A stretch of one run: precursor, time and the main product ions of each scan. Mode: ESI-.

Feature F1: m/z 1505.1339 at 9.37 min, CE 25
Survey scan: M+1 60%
78.9581	403
168.0428	783
253.2186	660
255.2336	369
281.2509	296
713.5637	9999
714.5651	493
716.5286	770
909.8976	200

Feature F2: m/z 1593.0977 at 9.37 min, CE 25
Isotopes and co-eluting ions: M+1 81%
78.9582	536
152.9958	737
223.0012	276
241.0123	1780
281.2494	4257
297.0401	275
417.2430	973
579.2985	859
861.5537	9999
862.5612	331

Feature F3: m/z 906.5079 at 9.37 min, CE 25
89.0237	1318
101.0241	1201
113.0240	804
119.0349	804
143.0348	607
146.9607	3059
161.0453	542
174.9559	9999
194.0162	439
512.6167	432
536.5103	569
795.9514	563
843.0194	511
860.6140	2890

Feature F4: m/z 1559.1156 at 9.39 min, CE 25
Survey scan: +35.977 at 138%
87.8514	514
89.3968	532
91.1275	477
101.6021	432
227.2021	1096
253.2179	9999
254.2223	2149
255.2340	7392
256.2378	1377
259.2443	520
281.2514	1308
303.2343	8949
304.2371	2629
315.6195	512
419.7399	609
480.3122	1233
562.6015	565
584.9780	496
716.5283	5717
717.5281	4384
766.5435	4646
767.5418	5400

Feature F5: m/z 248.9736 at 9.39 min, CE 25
126.8600	81
247.0736	79
248.9740	9999

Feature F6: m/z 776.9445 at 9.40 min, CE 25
168.0431	306
227.2020	830
253.2180	9999
254.2219	1343
255.2337	4216
256.2373	516
281.2496	1373
282.2525	215
480.3122	406
716.5267	2416
717.5300	1463

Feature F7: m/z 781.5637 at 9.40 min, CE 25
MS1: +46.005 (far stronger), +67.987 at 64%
124.9483	3017
213.8279	2544
213.8551	2934
253.2175	4675
254.2223	9857
255.2266	9999
256.2323	4582
257.2379	3776
369.1050	2890
381.6711	2702
721.5452	6816

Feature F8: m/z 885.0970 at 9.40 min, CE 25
78.9581	1312
152.9955	3045
205.1946	247
223.0014	1676
241.0123	8452
259.0234	548
259.2436	835
283.2651	8999
297.0399	1376
303.2340	9999
315.0494	452
419.2581	4266
437.2704	404
439.2266	678
581.3115	3833
581.4089	306
599.3226	865
601.2825	618

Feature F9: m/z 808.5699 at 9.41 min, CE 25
227.2020	9999
255.2341	5580
301.2180	4611
706.5837	1305
748.5438	7724

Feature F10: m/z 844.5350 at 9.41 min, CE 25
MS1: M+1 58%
112.9849	9999
213.8287	212
213.8518	212

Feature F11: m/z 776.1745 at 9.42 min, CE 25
168.0427	299
227.2020	585
253.2181	9999
255.2337	4126
281.2493	1122
480.3127	704
716.5269	4719

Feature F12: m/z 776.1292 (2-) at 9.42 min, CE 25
168.0429	212
227.2018	549
253.2181	9999
255.2337	4023
281.2497	1101
480.3108	679
716.5269	8329

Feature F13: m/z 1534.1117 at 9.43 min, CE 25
168.0427	238
227.2029	249
253.2181	9999
255.2337	2018
281.2496	3606
480.3106	274
506.3253	246
716.5266	4560
742.5428	4523

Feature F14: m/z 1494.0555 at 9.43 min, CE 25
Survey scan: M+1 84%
78.9583	563
140.0117	740
152.9961	366
196.0379	392
229.1967	671
255.2337	7948
256.2384	595
281.2505	299
283.2443	3718
301.9525	304
327.2344	9999
391.2262	284
392.2298	350
434.2721	296
452.2805	1500
673.4849	384
674.4868	621
760.5247	471
761.5197	281
762.5120	7929
763.5208	523
892.7383	253

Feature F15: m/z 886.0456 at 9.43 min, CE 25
78.9580	1918
96.9692	604
152.9954	3091
223.0017	1955
241.0125	9999
242.0162	553
259.0244	928
259.2447	976
283.2652	8661
284.2695	2213
297.0388	1487
303.2342	9013
304.2374	3103
315.0493	451
419.2583	2761
420.2617	1186
439.2285	465
581.3110	2612
582.3157	1659
599.3232	821
600.3268	424
602.2861	444

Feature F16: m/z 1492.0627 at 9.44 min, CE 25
78.9582	2452
152.9956	4062
255.2334	8617
281.2491	4399
391.2266	6782
409.2369	1640
417.2424	962
533.5223	936
673.4857	9999
760.5188	6757

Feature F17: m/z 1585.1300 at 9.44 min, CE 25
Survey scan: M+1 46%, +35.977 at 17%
78.9583	370
168.0426	458
253.2178	9999
254.2217	2156
255.2335	5497
256.2380	1384
281.2498	5883
282.2528	1409
303.2343	8949
304.2374	2771
327.1294	406
329.2502	1310
330.2514	442
480.3122	912
716.5316	1196
717.5282	763
742.5428	4365
743.5476	3901
766.5416	4123
767.5414	3791
792.5576	1227
793.5599	1483

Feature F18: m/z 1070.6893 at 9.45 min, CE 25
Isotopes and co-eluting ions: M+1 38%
89.0235	7314
101.0236	6772
119.0344	3347
143.0344	4428
147.8325	1451
161.0451	6240
179.0563	8124
221.0668	5912
263.0758	2095
430.3800	1694
538.5202	3496
700.5784	4025
862.6280	2461
1024.6819	9999

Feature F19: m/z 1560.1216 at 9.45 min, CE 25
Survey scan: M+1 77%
168.0424	312
224.0692	241
253.2182	9999
254.2224	608
255.2339	1066
256.2375	394
281.2495	6205
303.2342	1279
304.2376	759
478.2956	267
506.3282	435
716.5279	543
717.5323	737
718.5347	404
742.5427	8100
743.5415	307
766.5440	410
767.5478	788
768.5439	501
802.5654	398

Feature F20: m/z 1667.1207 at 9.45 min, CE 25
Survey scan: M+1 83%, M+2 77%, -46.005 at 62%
78.9585	707
80.0004	489
92.1936	457
174.9553	702
175.4118	492
241.0131	1587
283.2649	1527
303.2340	1079
361.2720	559
390.1180	587
419.2605	824
581.3245	646
885.5558	9999
885.7365	343
886.5568	654

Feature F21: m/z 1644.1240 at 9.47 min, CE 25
78.9582	1056
105.6638	457
152.9956	771
223.0037	748
241.0124	3410
259.0253	447
283.2653	2768
284.2686	902
303.2339	3230
304.2383	627
413.5050	463
419.2602	1664
420.2627	554
581.3127	706
582.3170	538
861.5572	557
885.5523	9540
886.5555	9999
887.5526	454
911.5699	686
912.5784	949
1013.9203	507

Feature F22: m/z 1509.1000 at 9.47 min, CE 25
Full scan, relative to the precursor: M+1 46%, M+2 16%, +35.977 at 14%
168.0426	220
227.2033	519
253.2181	9999
254.2215	2527
255.2337	4672
256.2368	1059
281.2492	611
282.2525	247
480.3093	430
481.3162	257
716.5276	5112
717.5294	4904
776.5488	270
777.5484	356

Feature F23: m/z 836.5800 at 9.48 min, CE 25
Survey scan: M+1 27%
78.9582	679
152.9956	1706
203.1797	282
241.0132	391
255.2333	1203
257.2284	1648
281.2496	357
283.2669	1650
284.2700	1354
285.2719	422
301.2183	9999
303.2334	375
327.2343	307
328.2369	275
419.2594	674
420.2632	1007
421.2652	487
437.2705	366
474.3382	575
492.3491	1781
749.5067	1369
776.5630	4763

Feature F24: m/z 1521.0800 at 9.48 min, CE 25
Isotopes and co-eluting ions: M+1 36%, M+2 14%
78.9582	813
140.0116	878
196.0372	524
229.1974	1016
255.2337	6440
256.2371	1274
281.2501	2279
282.2538	950
283.2442	3906
284.2487	1328
301.9033	677
327.2342	9999
327.2763	622
328.2371	3684
452.2815	1237
453.2796	685
478.3002	644
674.4919	596
762.5139	4470
763.5157	4558
788.5292	1534
789.5323	1581

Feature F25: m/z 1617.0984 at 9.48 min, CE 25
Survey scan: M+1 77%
76.5105	381
78.9289	423
78.9580	668
89.9538	396
105.0235	428
152.9950	481
168.2873	392
223.0020	447
225.4496	443
241.0127	1832
283.2644	1688
301.9546	666
303.2342	1413
419.2591	964
885.5526	9999

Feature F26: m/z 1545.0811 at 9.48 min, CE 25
75.4675	1680
88.9190	1820
152.9957	2110
217.9410	2790
255.2341	5361
256.2383	2199
281.2502	6796
283.2454	4846
327.2360	9999
328.2378	2590
417.2451	2939
712.6963	2264
762.5154	5424
763.5023	2149
786.5276	3071
787.5345	2717
788.5284	2907

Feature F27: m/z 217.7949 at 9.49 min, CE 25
94.4785	8983
148.3411	8700
168.2820	9999

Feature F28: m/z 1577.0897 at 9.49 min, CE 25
111.5680	1623
112.9851	9999
168.8864	1859
301.9833	2203
312.1450	2015
355.2672	2096
383.8761	2439
394.8989	2038
636.6218	2154
748.5031	2610

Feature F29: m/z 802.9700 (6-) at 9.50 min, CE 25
253.2181	3659
254.2223	342
281.2496	3227
282.2529	310
478.2966	205
506.3269	279
742.5425	9999
743.5464	3921

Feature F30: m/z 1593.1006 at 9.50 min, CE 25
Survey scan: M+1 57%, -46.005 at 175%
78.9579	1243
85.1765	1171
86.2740	1196
152.9955	2337
241.0131	1878
281.2491	2583
283.2653	3772
301.9510	2232
419.2549	1964
515.4314	1357
539.9506	1810
861.5522	9999

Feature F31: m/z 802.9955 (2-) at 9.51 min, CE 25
168.0430	261
253.2182	9999
254.2218	1011
281.2497	7861
282.2527	912
478.2946	355
506.3269	518
742.5426	7904
743.5470	2563

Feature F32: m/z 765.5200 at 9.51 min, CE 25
168.0423	872
227.2017	5898
228.2060	2746
241.2179	9999
242.2216	5151
255.2335	8495
256.2372	6786
257.2417	1049
269.2485	5229
270.2525	3650
279.2346	999
284.2482	934
285.2512	1138
303.2343	1545
305.2500	1413
306.2536	1996
327.2352	984
328.2364	3584
329.2406	3059
495.3209	844
705.5309	9032
765.5259	1933

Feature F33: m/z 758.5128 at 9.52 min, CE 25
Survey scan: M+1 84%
140.0117	360
170.1044	466
196.0381	335
229.1981	376
251.2025	9999
283.2439	3144
327.2339	5766
448.2867	1915
464.3189	826
698.5141	1974
758.5122	1671

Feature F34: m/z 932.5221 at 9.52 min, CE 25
101.0233	568
111.1455	596
130.0731	801
146.9612	3637
174.9561	9999
391.0845	745
886.6252	679

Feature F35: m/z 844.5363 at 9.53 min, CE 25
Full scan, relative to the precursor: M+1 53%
112.9849	9999
170.1041	205
191.0407	254
316.3848	253
445.4649	247
645.4032	243

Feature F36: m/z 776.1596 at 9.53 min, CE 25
168.0426	282
253.2181	9999
255.2339	4323
281.2499	261
480.3102	479
716.5267	3711

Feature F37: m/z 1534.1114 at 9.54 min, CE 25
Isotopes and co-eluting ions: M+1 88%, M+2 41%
168.0431	231
253.2180	9999
255.2337	2527
281.2496	3862
478.2953	208
480.3114	368
506.3246	246
716.5267	4370
742.5423	4411
776.5506	238
802.5620	209

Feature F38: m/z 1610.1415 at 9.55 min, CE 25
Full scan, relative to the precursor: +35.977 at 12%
106.1522	333
107.8801	321
127.6172	360
132.4932	320
168.0428	452
186.6369	402
236.8591	322
253.2181	7792
255.2337	1731
281.2497	9999
303.2339	7890
304.2358	385
329.2495	2988
419.7593	394
506.3301	1054
716.5283	543
742.5433	7343
792.5591	8061
802.5582	560
818.5770	773
1057.1143	408
1131.6812	428

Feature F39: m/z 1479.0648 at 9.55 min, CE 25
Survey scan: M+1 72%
78.9581	533
140.0095	222
152.9952	427
197.1533	231
203.1790	236
246.8592	253
253.2185	330
255.2344	1317
257.2289	1847
258.2320	534
281.2500	3442
301.1792	553
301.2181	9999
301.9490	546
302.2218	3469
418.2737	406
436.2841	1318
437.2883	765
687.5472	1020
720.5005	3715
721.5031	3640
747.5200	3486

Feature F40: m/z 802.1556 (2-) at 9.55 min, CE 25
253.2181	8691
279.2357	521
281.2495	7846
478.2967	375
506.3291	386
742.5427	9999

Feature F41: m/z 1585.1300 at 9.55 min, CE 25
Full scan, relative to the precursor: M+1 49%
120.0809	606
168.0428	786
224.0676	608
253.2179	9999
254.2224	2284
255.2338	5610
256.2384	705
281.2487	3735
282.2527	960
303.2340	7592
304.2378	3071
329.2498	1838
331.5308	613
480.3105	929
716.5237	5449
717.5323	3005
742.5435	1383
743.5546	975
766.5353	970
767.5457	873
792.5593	4057
793.5649	4182

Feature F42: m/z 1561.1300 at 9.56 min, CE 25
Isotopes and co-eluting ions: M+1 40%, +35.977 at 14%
168.0430	385
224.0689	249
253.2182	9999
254.2213	2383
255.2335	447
279.2337	1011
280.2379	225
281.2495	8163
282.2532	2666
478.2957	347
506.3343	274
507.3332	208
742.5430	7294
743.5462	6620
802.5601	264
803.5656	275

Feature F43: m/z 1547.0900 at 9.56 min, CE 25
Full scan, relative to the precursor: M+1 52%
113.8207	400
140.0117	1083
229.1960	659
230.1990	414
281.2494	9892
282.2207	557
282.2525	2827
283.2439	4404
284.2480	1131
301.2180	467
327.2345	9999
328.2380	3547
478.2965	1772
479.2978	527
564.5011	373
673.7323	424
720.4954	387
788.5255	5429
789.5302	6503
894.3620	404
964.6547	424
1321.1100	506

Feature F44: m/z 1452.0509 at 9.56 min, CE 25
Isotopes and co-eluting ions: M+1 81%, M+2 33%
132.8306	200
203.1810	320
227.2021	221
241.1819	216
248.0394	203
257.2286	1937
301.2184	9999
418.2734	595
436.2827	1455
720.5002	6035
721.5123	255
1211.7798	236

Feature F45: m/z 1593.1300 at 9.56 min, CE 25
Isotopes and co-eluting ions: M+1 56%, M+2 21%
106.1131	909
152.9947	1578
241.0136	1683
253.2180	9706
254.2213	2480
279.2341	2280
281.2495	8642
282.2528	1996
283.2444	2956
327.2344	9999
328.2373	3425
419.2604	1055
464.3160	2042
686.2119	1082
726.6978	1012
742.5439	6313
743.5443	6908
774.5463	7485
775.5477	8139
861.5549	8671

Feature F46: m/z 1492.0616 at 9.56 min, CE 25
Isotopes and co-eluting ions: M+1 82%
78.9581	3676
128.0697	1142
152.9952	4055
253.2176	2832
255.2337	7050
281.2496	2705
283.2667	4575
391.2277	5195
409.2378	1465
417.2474	1249
419.2593	2649
437.2679	1437
470.2010	1197
673.4834	9999
760.5153	8246
1412.6188	1122

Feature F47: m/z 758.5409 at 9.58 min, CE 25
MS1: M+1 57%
134.1299	222
186.8329	212
251.2022	9999
281.2501	478
283.2451	866
327.2345	2007
420.4438	353
448.2838	596
464.3160	952
698.5187	2773

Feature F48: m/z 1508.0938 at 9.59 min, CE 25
78.9583	229
168.0431	373
227.2017	214
253.2179	9999
255.2336	4006
281.2499	701
327.2359	310
480.3108	697
689.5637	1360
690.5671	1197
716.5267	7909
776.5488	351
788.5248	323

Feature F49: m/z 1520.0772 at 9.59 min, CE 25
78.9580	1191
140.0117	543
152.9950	704
174.7688	471
196.0385	543
229.1970	793
255.2329	1415
281.2496	9999
282.2514	439
283.2420	3791
301.8975	660
327.2340	9813
417.2438	646
419.2570	488
478.2961	1709
673.4836	585
674.4818	737
700.4980	634
702.5672	429
761.5178	686
762.5234	908
788.5269	8734

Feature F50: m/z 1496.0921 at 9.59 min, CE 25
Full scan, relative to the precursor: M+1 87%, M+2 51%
78.0469	892
85.9769	1074
108.9488	1006
227.2016	1225
241.2181	6918
253.2178	9999
255.2339	8012
277.2198	1527
281.2492	1510
303.2346	2335
305.2505	1248
704.5266	6616
716.5247	6967
738.5200	2220
1074.0691	1164
1340.2753	1329

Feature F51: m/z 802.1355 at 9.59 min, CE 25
168.0423	512
224.0699	379
253.2181	9696
255.2337	3786
279.2339	9999
281.2496	9608
478.2979	455
480.3101	471
506.3295	345
742.5425	8515

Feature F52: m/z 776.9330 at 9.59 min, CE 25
168.0431	240
253.2181	9999
254.2214	866
255.2337	3767
256.2365	285
480.3114	472
716.5271	2561
717.5304	721

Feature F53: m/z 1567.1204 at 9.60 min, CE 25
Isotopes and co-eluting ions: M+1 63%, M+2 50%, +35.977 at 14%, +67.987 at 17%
170.1014	538
229.1956	816
253.2180	9999
254.2213	2646
255.2339	3889
256.2358	772
283.2424	2239
284.2465	753
301.9861	567
327.2345	6996
328.2392	1841
446.3108	609
464.3162	1830
465.3203	727
716.5257	4855
717.5292	3906
728.2872	546
774.5481	5239
775.5501	5273
864.8340	575
986.5338	617
1152.8521	545

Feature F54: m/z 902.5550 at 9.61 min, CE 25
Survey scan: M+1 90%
85.8829	428
112.9849	9999
152.9181	399
243.8828	464
283.2441	1316
307.2650	2380
327.2329	4133
496.9412	510
532.3387	562
842.5709	1229

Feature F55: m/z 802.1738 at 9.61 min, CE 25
168.0423	396
224.0693	321
253.2181	5522
255.2337	4172
279.2339	9999
281.2495	6132
478.2982	218
480.3116	499
506.3273	250
742.5429	6205

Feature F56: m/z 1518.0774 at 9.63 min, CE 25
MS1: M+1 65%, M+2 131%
78.9579	3042
96.9690	1131
99.2567	1058
152.9954	3559
173.3716	1033
253.2191	1775
255.2343	4155
281.2492	5429
281.2777	985
283.2654	4663
301.9664	1057
391.2269	2646
417.2398	2627
419.2592	1899
437.2672	1455
673.4850	9999
699.4971	2951
760.5158	6865
786.5306	1676
965.8239	978
1258.8491	1037
1296.3931	1117

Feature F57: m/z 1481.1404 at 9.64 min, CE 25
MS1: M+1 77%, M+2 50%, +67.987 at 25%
168.0431	787
253.2187	779
255.2335	297
689.5628	9999
690.5609	354
700.5306	209
716.5255	608
1135.0458	247

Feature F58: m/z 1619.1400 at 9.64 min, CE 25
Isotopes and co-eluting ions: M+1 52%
78.9583	1477
80.1337	1172
114.1686	1238
241.0128	2607
253.2175	3386
255.2342	3388
279.2341	9999
280.2377	1983
281.2492	5546
281.2827	1210
283.2434	3012
307.2666	1721
327.2346	8881
328.2389	2522
352.8080	1633
490.3273	1870
742.5333	6030
743.5449	5107
800.5624	5410
801.5634	6264
861.5599	7026
887.5743	3547

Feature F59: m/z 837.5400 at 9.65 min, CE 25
78.9582	4060
96.9689	583
152.9955	7719
153.9991	730
253.2186	483
283.2656	9999
284.2700	5947
285.2528	453
327.2343	1158
328.2374	1662
329.2485	3056
330.2527	2561
419.2583	5087
420.2618	4079
437.2686	2085
438.2721	2069
465.2443	947
466.2470	960
749.5186	543
750.5198	7402
777.5613	2357
837.5480	2040

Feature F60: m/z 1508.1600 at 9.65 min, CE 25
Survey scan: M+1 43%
78.9582	531
168.0428	1421
253.2181	1120
255.2341	627
279.2341	976
280.2382	236
281.2492	472
689.5632	9999
690.5668	8979
716.5267	711
742.5322	578
743.5445	549

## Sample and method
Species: Homo sapiens
Instrument: ABI Sciex 6600 TripleTOF
Sample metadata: material: Cultured cells; strain: PLC/PRF/5 (PLC) hepatocellular carcinoma cell line; genotype: circLARP2 knockout; chromatography: HILIC; ACQUITY UPLC BEH Amide (100 x 2.1mm,1.7um)
Dataset: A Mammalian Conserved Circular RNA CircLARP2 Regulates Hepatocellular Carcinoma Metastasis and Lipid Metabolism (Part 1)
